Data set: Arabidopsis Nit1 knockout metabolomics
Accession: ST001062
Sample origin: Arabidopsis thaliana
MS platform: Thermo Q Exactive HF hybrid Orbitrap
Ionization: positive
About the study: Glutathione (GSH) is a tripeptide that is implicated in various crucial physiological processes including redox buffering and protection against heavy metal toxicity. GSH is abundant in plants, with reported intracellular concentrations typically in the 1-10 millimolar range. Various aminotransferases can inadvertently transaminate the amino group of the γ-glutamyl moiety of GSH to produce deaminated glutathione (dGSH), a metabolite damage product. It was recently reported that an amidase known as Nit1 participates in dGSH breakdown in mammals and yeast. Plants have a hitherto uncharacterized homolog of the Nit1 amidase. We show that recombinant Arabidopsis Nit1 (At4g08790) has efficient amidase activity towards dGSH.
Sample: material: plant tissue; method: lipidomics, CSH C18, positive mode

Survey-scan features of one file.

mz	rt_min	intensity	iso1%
448.8412	7.71	1.1e6	45
522.5618	7.71	1.0e6	38
816.7241	7.71	8.1e5	56
214.1056	7.71	5.4e5	-
546.5259	7.71	5.1e5	-
892.2445	7.72	9.9e5	75
630.5983	7.73	3.4e6	49
131.1626	7.73	1.8e6	-
882.0284	7.73	8.1e5	134
162.1491	7.73	7.3e5	-
896.6745	7.73	5.4e5	68
162.1534	7.73	5.0e5	-
653.5642	7.74	1.8e6	56
150.0269	7.74	2.9e6	8
628.5892	7.74	6.7e5	44
214.1009	7.75	1.2e6	-
593.5513	7.75	4.9e5	48
214.0804	7.77	1.5e6	-
633.5441	7.77	1.1e6	41
784.5500	7.78	4.6e6	47
646.5936	7.78	1.3e6	48
800.7296	7.78	1.2e6	53
805.6842	7.78	9.0e5	62
436.3426	7.78	8.5e5	-
821.6283	7.78	6.9e5	73
1164.8403	7.78	6.3e5	66
816.6733	7.78	5.4e5	62
226.9516	7.78	5.2e5	-
722.6463	7.79	8.4e5	-
392.7785	7.80	1.2e6	46
216.0949	7.80	9.6e5	-
835.6436	7.81	2.4e6	54
789.6173	7.81	6.9e5	57
830.6886	7.82	2.4e6	57
775.6798	7.83	3.4e6	54
395.3677	7.83	1.0e6	30
770.7245	7.84	2.1e6	54
694.6726	7.85	6.2e5	58
787.6006	7.85	5.8e5	-
735.6882	7.86	6.0e5	-
710.6670	7.87	5.4e6	46
690.6384	7.87	3.4e6	44
782.6459	7.87	3.3e6	67
854.6650	7.87	2.3e6	53
595.4731	7.87	2.1e6	46
1002.7751	7.87	2.1e6	66
813.6226	7.87	2.0e6	56
747.6085	7.87	1.6e6	50
575.5043	7.87	1.4e6	38
632.5986	7.87	1.3e6	33
1032.8414	7.87	9.6e5	73
765.6183	7.87	9.1e5	34
409.3836	7.87	8.7e5	30
425.2903	7.87	7.8e5	-
769.4881	7.87	7.4e5	40
715.6400	7.87	7.1e5	-
753.6976	7.87	6.6e5	53
736.6876	7.87	6.2e5	-
702.6386	7.87	6.0e5	50
551.5047	7.87	5.4e5	-
672.6294	7.87	5.3e5	49
214.1720	7.87	5.0e5	-
407.2796	7.87	4.9e5	-
680.6566	7.88	2.4e6	45
597.4885	7.88	1.9e6	46
586.5929	7.88	9.6e5	48
1007.7295	7.88	7.0e5	53
551.5559	7.88	6.1e5	48
846.6958	7.88	5.8e5	51
896.6745	7.89	8.3e5	82
808.5491	7.89	6.4e5	-
212.2379	7.89	5.4e5	13
732.6476	7.91	1.6e6	40
878.7050	7.91	5.1e5	-
784.6612	7.92	2.0e6	59
907.3453	7.92	1.4e6	92
789.6177	7.93	9.3e5	53
891.2393	7.93	8.9e5	-
976.3372	7.93	5.7e5	-
907.3976	7.93	5.4e5	-
226.5610	7.94	2.5e6	10
226.8110	7.94	2.3e6	-
227.0606	7.94	2.0e6	27
957.2729	7.94	2.0e6	87
933.2729	7.94	1.8e6	-
934.2708	7.94	1.8e6	92
226.5683	7.94	1.6e6	-
907.1550	7.94	1.4e6	84
226.8183	7.94	1.4e6	48
227.0678	7.94	1.3e6	21
227.3105	7.94	1.1e6	16
892.2394	7.94	9.2e5	76
749.6238	7.94	8.3e5	-
977.3397	7.94	8.1e5	65
141.0006	7.94	4.1e6	-
236.0740	7.94	1.1e6	-
214.0740	7.95	6.0e5	-
226.9516	7.95	6.4e5	-
247.1669	7.95	5.8e5	-
214.0804	7.96	1.4e6	-
325.2209	7.97	7.4e5	-
414.2700	7.97	5.0e5	-
842.6648	7.99	1.3e6	47
413.2667	8.00	1.6e6	-
636.5725	8.00	6.0e5	59
144.1749	8.00	5.3e5	-
878.5211	8.01	6.9e5	157
922.7331	8.01	3.0e6	57
900.7513	8.02	2.9e6	55
862.6934	8.03	1.8e6	57
623.6822	8.03	9.9e5	44
191.0707	8.03	6.7e5	-
867.6495	8.03	5.1e5	51
1032.8411	8.03	4.8e5	-
1022.7882	8.04	1.2e6	-
784.6618	8.04	1.1e6	65
1048.8035	8.04	7.6e5	78
1027.7436	8.04	5.5e5	53
160.0230	8.05	5.9e5	-
214.1006	8.06	1.2e6	-
214.1057	8.06	5.8e5	-
160.6479	8.07	1.3e6	-
669.6157	8.07	1.0e6	-
1023.7914	8.07	9.3e5	41
160.6522	8.07	7.8e5	-
160.8988	8.07	5.5e5	-
151.8927	8.07	5.2e5	-
821.6334	8.07	5.0e5	-
702.6399	8.07	4.9e5	-
625.5775	8.07	5.4e6	44
383.3677	8.07	3.1e6	-
151.8888	8.07	8.3e5	-
197.0811	8.07	7.4e5	-
883.5381	8.08	1.4e6	72
141.0006	8.09	4.2e6	-
214.1018	8.09	1.4e6	-
819.6271	8.10	2.9e6	60
663.5337	8.10	2.2e6	48
395.3677	8.10	1.6e6	31
823.6434	8.10	1.6e6	49
844.7038	8.10	1.3e6	62
883.0370	8.10	1.3e6	78
760.6613	8.10	1.2e6	53
715.5470	8.10	1.0e6	52
384.3713	8.10	9.8e5	-
401.2902	8.10	6.5e5	-
730.6507	8.10	5.9e5	46
898.7274	8.10	5.3e5	78
835.6434	8.11	1.5e6	58
209.0810	8.11	1.1e6	-
191.0707	8.11	9.1e5	-
705.5189	8.11	6.8e5	52
765.6177	8.11	6.7e5	51
750.6272	8.11	5.5e5	47
749.6244	8.13	1.1e6	-
849.6596	8.13	4.8e5	78
150.0269	8.14	3.2e6	-
226.9516	8.14	5.7e5	-
708.6304	8.15	7.6e5	47
414.2703	8.15	5.1e5	-
830.6606	8.15	5.5e5	43
214.0804	8.17	1.6e6	-
951.7275	8.18	1.7e6	52
413.2669	8.18	1.7e6	-
436.3427	8.18	7.3e5	-
144.1750	8.18	5.1e5	-
929.7453	8.18	5.1e5	81
721.6271	8.19	8.6e5	49
966.2649	8.22	8.7e5	78
410.3870	8.23	5.3e5	-
688.6407	8.24	3.9e6	53
846.2945	8.24	1.6e6	-
847.2951	8.24	1.4e6	81
595.4716	8.24	1.1e6	50
784.5502	8.24	9.9e5	46
684.6148	8.24	7.3e5	50
712.6833	8.24	6.3e5	31
724.6846	8.24	6.2e5	47
599.5037	8.24	1.2e6	37
214.0743	8.24	6.1e5	-
646.6145	8.25	1.5e6	-
214.1022	8.25	1.2e6	-
694.6360	8.27	1.0e6	23
647.6180	8.27	7.3e5	-
883.0367	8.27	5.4e5	149
401.2903	8.28	3.5e6	27
878.6627	8.28	1.0e6	44
167.0342	8.28	4.9e5	-
695.6134	8.29	2.8e6	49
768.7240	8.29	1.5e6	56
812.5813	8.29	1.4e6	60
946.7716	8.29	8.9e5	72
924.7460	8.29	7.9e5	59
413.3208	8.29	7.6e5	-
208.1722	8.29	7.4e5	-
445.3824	8.29	5.5e5	-
858.7215	8.29	4.2e6	71
553.4413	8.29	3.8e6	39
425.3783	8.29	3.7e6	36
663.6085	8.29	2.4e6	49
